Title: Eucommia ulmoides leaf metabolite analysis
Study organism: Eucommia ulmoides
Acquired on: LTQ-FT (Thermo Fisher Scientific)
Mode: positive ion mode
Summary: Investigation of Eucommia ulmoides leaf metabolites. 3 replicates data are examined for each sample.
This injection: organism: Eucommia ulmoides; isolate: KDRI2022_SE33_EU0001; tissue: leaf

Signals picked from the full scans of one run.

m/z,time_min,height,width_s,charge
376.038,15.89,1.2e5,7,1
675.225,15.94,1.1e5,9,-
627.261,15.94,1.0e5,9,-
325.101,15.98,1.3e5,27,-
627.213,16.01,3.0e5,26,-
302.615,16.01,2.2e5,12,-
679.257,16.01,1.6e5,17,1
302.609,16.04,2.8e5,14,-
201.740,16.21,8.5e4,16,3
303.119,16.24,2.0e7,16,1
907.344,16.24,1.9e6,16,1
1209.456,16.24,1.2e6,16,1
1058.400,16.24,1.0e6,16,2
907.846,16.24,8.2e5,16,2
1209.790,16.24,5.8e5,16,1
627.213,16.24,4.2e5,23,1
1108.753,16.24,3.3e5,16,3
605.187,16.24,2.7e5,16,1
302.604,16.24,1.8e5,20,2
302.606,16.24,1.7e5,14,-
1285.488,16.24,1.4e5,14,-
756.288,16.24,1.4e5,10,2
376.038,16.24,1.1e5,14,-
1285.236,16.24,9.2e4,14,2
1209.713,16.24,8.7e4,12,2
1285.989,16.24,8.6e4,10,-
605.231,16.27,1.1e7,16,1
303.113,16.27,2.6e6,16,1
303.116,16.27,2.4e6,16,1
605.207,16.27,2.2e6,18,1
303.122,16.27,1.4e6,16,1
1209.957,16.27,8.5e5,16,2
302.616,16.27,5.6e5,16,-
304.116,16.27,5.6e5,16,1
302.609,16.27,5.4e5,14,2
1210.125,16.27,4.8e5,16,3
1008.049,16.27,3.0e5,16,3
907.289,16.27,2.6e5,16,1
1210.961,16.27,2.5e5,16,-
302.619,16.27,2.3e5,18,-
